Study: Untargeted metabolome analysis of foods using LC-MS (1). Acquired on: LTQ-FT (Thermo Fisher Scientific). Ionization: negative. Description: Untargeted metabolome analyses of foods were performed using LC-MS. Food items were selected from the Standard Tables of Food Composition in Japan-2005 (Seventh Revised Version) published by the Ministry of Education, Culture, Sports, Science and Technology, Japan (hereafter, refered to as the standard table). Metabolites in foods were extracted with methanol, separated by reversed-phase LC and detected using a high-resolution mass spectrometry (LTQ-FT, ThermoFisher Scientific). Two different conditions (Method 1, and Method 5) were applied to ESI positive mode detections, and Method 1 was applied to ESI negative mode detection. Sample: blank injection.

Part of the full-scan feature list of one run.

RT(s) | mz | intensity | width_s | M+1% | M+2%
6309 | 340.855 | 4.8e3 | 12 | - | -
6309 | 1247.311 | 4.8e3 | 14 | - | -
6309 | 482.104 | 4.8e3 | 21 | - | -
6309 | 671.968 | 4.8e3 | 19 | - | -
6309 | 320.809 | 4.7e3 | 14 | - | -
6309 | 560.761 | 4.7e3 | 19 | - | -
6309 | 519.590 | 4.6e3 | 19 | 50 | -
6309 | 887.515 | 4.5e3 | 12 | - | -
6309 | 352.799 | 4.5e3 | 19 | - | -
6309 | 478.799 | 4.3e3 | 12 | - | -
6309 | 915.508 | 4.3e3 | 12 | - | -
6309 | 520.719 | 4.3e3 | 19 | - | -
6309 | 561.637 | 4.2e3 | 21 | - | -
6309 | 931.427 | 4.1e3 | 12 | - | -
6309 | 562.516 | 4.1e3 | 19 | - | -
6309 | 1125.410 | 4.1e3 | 14 | - | -
6309 | 593.652 | 4.1e3 | 9 | - | -
6309 | 1129.424 | 3.8e3 | 19 | - | -
6309 | 1270.342 | 3.8e3 | 14 | - | -
6309 | 960.970 | 3.8e3 | 19 | - | -
6309 | 481.781 | 3.8e3 | 19 | - | -
6309 | 480.494 | 3.8e3 | 21 | - | -
6309 | 292.869 | 3.7e3 | 14 | - | -
6309 | 518.093 | 3.7e3 | 19 | - | -
6309 | 520.342 | 3.6e3 | 19 | - | -
6309 | 959.443 | 3.5e3 | 8 | - | -
6309 | 916.591 | 3.5e3 | 14 | 88 | -
6309 | 1133.368 | 3.5e3 | 16 | - | -
6309 | 1395.241 | 3.5e3 | 11 | - | -
6309 | 745.545 | 3.5e3 | 19 | - | -
6309 | 830.549 | 3.5e3 | 11 | - | -
6309 | 517.347 | 3.4e3 | 19 | - | -
6309 | 1360.377 | 3.4e3 | 14 | - | -
6309 | 553.711 | 3.3e3 | 16 | - | -
6309 | 479.797 | 3.3e3 | 9 | - | -
6309 | 559.888 | 3.2e3 | 19 | - | -
6309 | 780.645 | 3.2e3 | 14 | - | -
6309 | 750.994 | 3.2e3 | 14 | - | -
6309 | 739.583 | 3.1e3 | 16 | - | -
6309 | 480.173 | 3.1e3 | 19 | - | -
6309 | 631.721 | 2.8e3 | 12 | - | -
6309 | 448.261 | 2.8e3 | 19 | - | -
6309 | 670.714 | 2.8e3 | 24 | - | -
6309 | 1062.524 | 2.6e3 | 9 | 75 | -
6309 | 564.281 | 2.6e3 | 23 | - | -
6309 | 449.944 | 2.6e3 | 24 | - | -
6309 | 607.652 | 2.3e3 | 12 | - | -
6309 | 810.504 | 2.3e3 | 13 | - | -
6311 | 1165.990 | 1.4e4 | 16 | 23 | -
6311 | 1103.374 | 1.1e4 | 13 | 52 | 44
6311 | 262.858 | 9.2e3 | 16 | - | -
6311 | 843.502 | 8.9e3 | 19 | - | -
6311 | 748.649 | 8.2e3 | 21 | - | -
6311 | 1065.996 | 6.2e3 | 16 | - | -
6311 | 407.781 | 4.5e3 | 16 | - | -
6311 | 1321.237 | 4.3e3 | 13 | - | -
6311 | 1182.980 | 4.1e3 | 14 | - | -
6311 | 841.507 | 3.8e3 | 16 | - | -
6311 | 406.794 | 3.8e3 | 19 | - | -
6311 | 308.809 | 3.8e3 | 19 | - | -
6311 | 681.576 | 3.8e3 | 13 | - | -
6311 | 436.729 | 3.6e3 | 16 | - | -
6311 | 738.574 | 3.4e3 | 12 | - | -
6311 | 362.804 | 3.4e3 | 12 | - | -
6311 | 290.798 | 3.3e3 | 16 | - | -
6311 | 695.576 | 3.1e3 | 11 | - | -
6311 | 611.609 | 2.8e3 | 21 | - | -
6311 | 541.711 | 2.5e3 | 19 | - | -
6311 | 1136.369 | 2.4e3 | 11 | - | -
6311 | 611.662 | 2.3e3 | 16 | - | -
6311 | 512.708 | 2.3e3 | 19 | - | -
6311 | 408.734 | 2.3e3 | 16 | - | -
6314 | 411.078 | 8.8e3 | 16 | - | -
6314 | 905.980 | 5.4e3 | 9 | - | -
6314 | 645.709 | 5.3e3 | 16 | - | -
6314 | 307.856 | 4.8e3 | 21 | - | -
6314 | 1005.973 | 4.7e3 | 14 | - | -
6314 | 642.735 | 4.2e3 | 9 | - | -
6314 | 450.508 | 3.9e3 | 21 | - | -
6314 | 751.780 | 3.7e3 | 21 | - | -
6314 | 1118.881 | 3.5e3 | 19 | - | -
6314 | 564.724 | 3.2e3 | 21 | - | -
6314 | 1109.666 | 3.1e3 | 21 | - | -
6314 | 1175.305 | 3.0e3 | 11 | - | -
6314 | 702.938 | 2.8e3 | 9 | - | -
6314 | 516.233 | 2.7e3 | 26 | - | -
6314 | 451.073 | 2.4e3 | 21 | - | -
6314 | 1282.977 | 2.3e3 | 11 | - | -
6314 | 558.584 | 2.3e3 | 31 | - | -
6316 | 557.008 | 1.2e4 | 13 | - | -
6316 | 479.711 | 1.1e4 | 16 | 24 | -
6316 | 353.849 | 7.0e3 | 19 | - | -
6316 | 697.571 | 6.9e3 | 19 | - | -
6316 | 846.081 | 6.4e3 | 21 | - | -
6316 | 623.646 | 5.1e3 | 19 | - | -
6316 | 1286.148 | 4.7e3 | 9 | - | -
6316 | 499.779 | 4.5e3 | 14 | - | -
6316 | 218.868 | 3.6e3 | 14 | - | -
6316 | 840.149 | 3.6e3 | 21 | - | -
6316 | 1105.967 | 3.4e3 | 9 | - | -
6316 | 339.200 | 3.1e3 | 9 | - | -
6316 | 844.095 | 2.6e3 | 21 | - | -
6316 | 749.430 | 2.5e3 | 27 | - | -
6318 | 265.148 | 1.9e4 | 14 | - | -
6318 | 1386.142 | 6.6e3 | 9 | - | -
6318 | 841.133 | 4.2e3 | 19 | - | -
6318 | 613.816 | 3.8e3 | 11 | - | -
6318 | 570.714 | 3.0e3 | 16 | - | -
6318 | 477.716 | 2.5e3 | 9 | - | -
